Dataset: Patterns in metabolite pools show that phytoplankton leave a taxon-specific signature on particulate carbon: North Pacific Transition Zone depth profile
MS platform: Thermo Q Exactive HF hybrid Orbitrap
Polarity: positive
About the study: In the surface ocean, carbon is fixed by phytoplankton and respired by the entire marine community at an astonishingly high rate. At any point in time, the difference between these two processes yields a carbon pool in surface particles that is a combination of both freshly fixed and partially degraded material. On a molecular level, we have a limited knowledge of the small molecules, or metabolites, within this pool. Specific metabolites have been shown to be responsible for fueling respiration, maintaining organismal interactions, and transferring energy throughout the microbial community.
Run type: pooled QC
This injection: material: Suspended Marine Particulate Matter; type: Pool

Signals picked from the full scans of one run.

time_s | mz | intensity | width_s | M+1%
644 | 444.555 | 3.1e4 | 6 | -
644 | 451.046 | 3.1e4 | 6 | -
645 | 421.049 | 4.0e4 | 6 | -
645 | 743.560 | 3.7e4 | 13 | -
646 | 367.547 | 1.6e5 | 37 | -
646 | 443.058 | 1.6e5 | 31 | -
646 | 500.054 | 1.1e5 | 33 | -
646 | 817.077 | 1.1e5 | 41 | -
646 | 368.546 | 9.6e4 | 21 | -
646 | 556.553 | 8.5e4 | 36 | -
646 | 763.023 | 7.7e4 | 39 | -
646 | 528.554 | 6.6e4 | 28 | -
646 | 868.081 | 6.3e4 | 29 | -
646 | 763.522 | 2.9e4 | 13 | -
647 | 162.076 | 8.9e4 | 6 | -
647 | 359.508 | 8.7e4 | 30 | -
647 | 440.012 | 6.0e4 | 34 | -
647 | 343.042 | 5.4e4 | 21 | -
647 | 140.118 | 5.1e4 | 19 | -
647 | 597.024 | 3.8e4 | 13 | -
647 | 137.107 | 3.7e4 | 29 | -
647 | 128.983 | 3.6e4 | 18 | -
647 | 60.058 | 2.9e4 | 7 | -
648 | 656.069 | 1.7e5 | 32 | -
648 | 610.055 | 1.7e5 | 39 | -
648 | 363.553 | 1.5e5 | 32 | -
648 | 525.558 | 9.2e4 | 17 | -
648 | 604.563 | 5.7e4 | 21 | -
648 | 601.069 | 4.4e4 | 41 | -
648 | 163.133 | 3.2e4 | 8 | -
649 | 73.035 | 8.0e4 | 43 | -
649 | 603.016 | 7.9e4 | 8 | -
649 | 581.557 | 5.9e4 | 28 | -
649 | 666.054 | 5.7e4 | 38 | -
649 | 654.072 | 5.1e4 | 39 | -
649 | 557.551 | 4.3e4 | 23 | -
649 | 686.565 | 3.9e4 | 6 | -
649 | 357.511 | 3.8e4 | 11 | -
649 | 95.048 | 3.4e4 | 12 | -
650 | 144.113 | 1.5e5 | 8 | -
650 | 577.563 | 8.5e4 | 21 | -
650 | 605.562 | 8.1e4 | 31 | -
650 | 475.551 | 7.4e4 | 20 | -
650 | 502.052 | 7.1e4 | 35 | -
650 | 576.565 | 4.3e4 | 9 | -
650 | 613.052 | 3.7e4 | 14 | -
651 | 471.556 | 1.6e5 | 33 | -
651 | 88.064 | 1.4e5 | 83 | -
651 | 580.558 | 9.7e4 | 28 | -
651 | 161.063 | 7.4e4 | 8 | -
651 | 423.546 | 5.2e4 | 10 | -
651 | 737.571 | 4.2e4 | 19 | -
652 | 104.107 | 1.7e5 | 12 | -
652 | 819.073 | 1.7e5 | 45 | -
652 | 873.573 | 1.7e5 | 21 | -
652 | 394.048 | 1.5e5 | 33 | -
652 | 821.070 | 1.5e5 | 45 | -
652 | 716.561 | 1.3e5 | 33 | -
652 | 397.044 | 1.2e5 | 49 | -
652 | 390.054 | 1.1e5 | 35 | -
652 | 717.561 | 9.7e4 | 20 | 39
652 | 129.139 | 7.1e4 | 10 | -
652 | 598.022 | 7.1e4 | 21 | -
652 | 234.041 | 6.4e4 | 72 | -
652 | 174.995 | 4.3e4 | 35 | -
652 | 878.565 | 3.9e4 | 9 | -
652 | 555.555 | 1.7e5 | 30 | -
652 | 711.569 | 1.7e5 | 32 | -
652 | 548.065 | 9.2e4 | 21 | -
652 | 108.081 | 6.6e4 | 9 | -
652 | 549.564 | 6.0e4 | 6 | -
652 | 415.557 | 5.1e4 | 42 | -
652 | 484.976 | 4.1e4 | 8 | -
653 | 874.572 | 1.5e5 | 18 | 86
653 | 869.080 | 1.5e5 | 21 | -
653 | 664.058 | 1.4e5 | 33 | -
653 | 599.022 | 1.3e5 | 21 | -
653 | 176.092 | 1.2e5 | 8 | -
653 | 611.054 | 1.2e5 | 33 | -
653 | 422.547 | 1.2e5 | 30 | -
653 | 120.066 | 1.1e5 | 8 | -
653 | 474.552 | 1.0e5 | 36 | -
653 | 524.560 | 8.6e4 | 15 | -
653 | 607.559 | 7.4e4 | 21 | -
653 | 238.984 | 7.2e4 | 45 | -
653 | 608.558 | 6.7e4 | 19 | -
653 | 309.551 | 6.2e4 | 36 | -
653 | 661.061 | 5.5e4 | 16 | -
653 | 792.573 | 5.1e4 | 10 | -
653 | 446.552 | 5.1e4 | 21 | -
653 | 709.571 | 5.0e4 | 18 | -
653 | 185.034 | 4.9e4 | 8 | -
653 | 757.032 | 4.7e4 | 9 | -
653 | 742.563 | 4.7e4 | 27 | -
653 | 182.987 | 4.4e4 | 10 | -
653 | 429.137 | 4.3e4 | 7 | -
653 | 178.040 | 3.7e4 | 31 | -
653 | 369.544 | 3.4e4 | 16 | -
653 | 438.015 | 3.4e4 | 27 | -
654 | 103.051 | 1.5e5 | 33 | -
654 | 156.978 | 1.4e5 | 39 | -
654 | 872.575 | 1.3e5 | 33 | -
654 | 579.560 | 1.2e5 | 31 | -
654 | 232.043 | 1.1e5 | 57 | -
654 | 153.984 | 1.1e5 | 19 | -
654 | 761.027 | 1.1e5 | 22 | -
654 | 710.570 | 1.1e5 | 28 | -
654 | 526.557 | 1.1e5 | 7 | -
654 | 871.577 | 1.0e5 | 21 | -
654 | 759.030 | 9.0e4 | 27 | -
654 | 208.984 | 7.8e4 | 31 | -
654 | 825.064 | 6.7e4 | 47 | -
654 | 738.570 | 6.5e4 | 23 | -
654 | 439.013 | 5.6e4 | 25 | -
654 | 111.039 | 5.5e4 | 15 | -
654 | 420.051 | 5.1e4 | 17 | -
654 | 793.567 | 5.0e4 | 7 | 76
654 | 180.073 | 4.2e4 | 9 | -
654 | 199.004 | 4.2e4 | 16 | -
654 | 165.961 | 4.0e4 | 35 | -
654 | 488.970 | 3.8e4 | 37 | -
654 | 338.549 | 3.7e4 | 21 | -
654 | 684.569 | 2.9e4 | 5 | -
654 | 765.021 | 2.9e4 | 7 | -
655 | 760.027 | 1.4e5 | 10 | -
655 | 602.017 | 1.0e5 | 30 | -
655 | 115.060 | 8.2e4 | 8 | -
655 | 200.001 | 7.0e4 | 38 | -
655 | 82.538 | 6.0e4 | 9 | -
655 | 419.052 | 5.9e4 | 5 | -
655 | 185.140 | 5.2e4 | 8 | -
655 | 152.118 | 4.6e4 | 8 | -
655 | 582.556 | 4.4e4 | 22 | -
655 | 186.965 | 2.9e4 | 11 | -
656 | 470.558 | 1.4e5 | 21 | -
656 | 558.051 | 1.3e5 | 45 | 51
656 | 606.560 | 8.5e4 | 28 | -
656 | 739.567 | 7.5e4 | 20 | -
656 | 870.578 | 5.3e4 | 24 | -
656 | 362.554 | 5.1e4 | 33 | -
656 | 187.978 | 3.5e4 | 7 | -
657 | 601.018 | 1.6e5 | 22 | -
657 | 236.986 | 1.3e5 | 45 | -
657 | 762.026 | 1.2e5 | 25 | -
657 | 360.507 | 9.9e4 | 9 | -
657 | 602.068 | 9.0e4 | 10 | -
657 | 741.564 | 7.7e4 | 5 | -
657 | 758.029 | 6.6e4 | 14 | -
657 | 327.963 | 6.2e4 | 27 | -
657 | 441.010 | 6.2e4 | 11 | -
657 | 174.988 | 6.1e4 | 23 | -
657 | 223.954 | 6.1e4 | 9 | -
657 | 604.015 | 5.3e4 | 37 | -
657 | 227.484 | 5.1e4 | 65 | -
657 | 90.061 | 4.8e4 | 89 | -
657 | 167.958 | 4.4e4 | 20 | -
657 | 108.058 | 3.7e4 | 4 | -
657 | 196.067 | 3.4e4 | 22 | -
658 | 60.081 | 1.7e5 | 5 | -
658 | 99.092 | 1.4e5 | 61 | -
658 | 600.020 | 1.4e5 | 15 | -
658 | 105.104 | 1.3e5 | 5 | -
658 | 115.059 | 9.6e4 | 6 | -
658 | 234.989 | 8.8e4 | 48 | -
658 | 139.098 | 8.0e4 | 6 | -
658 | 211.978 | 5.3e4 | 43 | -
658 | 323.969 | 4.3e4 | 11 | -
659 | 111.068 | 1.6e5 | 6 | -
659 | 168.954 | 1.4e5 | 18 | -
659 | 358.510 | 9.2e4 | 22 | -
659 | 260.987 | 7.0e4 | 18 | -
659 | 170.958 | 5.4e4 | 7 | -
659 | 182.970 | 5.4e4 | 29 | -
659 | 174.004 | 4.2e4 | 22 | -
659 | 262.984 | 4.0e4 | 29 | -
660 | 211.984 | 1.3e5 | 60 | -
660 | 158.981 | 1.2e5 | 23 | -
660 | 301.906 | 1.2e5 | 3 | -
660 | 303.903 | 9.5e4 | 5 | -
660 | 266.021 | 8.5e4 | 4 | -
660 | 293.923 | 8.4e4 | 10 | -
660 | 277.953 | 8.4e4 | 7 | -
660 | 265.929 | 7.5e4 | 9 | -
660 | 299.909 | 7.2e4 | 6 | -
660 | 167.129 | 6.3e4 | 10 | -
660 | 325.966 | 6.3e4 | 22 | -
660 | 124.112 | 6.2e4 | 7 | -
660 | 267.926 | 6.1e4 | 8 | -
660 | 198.965 | 5.3e4 | 5 | -
660 | 214.166 | 4.8e4 | 7 | -
660 | 180.124 | 3.3e4 | 8 | -
661 | 230.150 | 1.3e5 | 8 | -
661 | 275.956 | 8.6e4 | 6 | -
661 | 197.096 | 6.5e4 | 7 | -
661 | 99.980 | 5.3e4 | 9 | -
661 | 145.001 | 5.1e4 | 6 | -
662 | 142.007 | 1.5e5 | 11 | -
662 | 269.105 | 1.5e5 | 8 | -
662 | 254.197 | 1.4e5 | 7 | -
662 | 242.987 | 1.0e5 | 9 | -
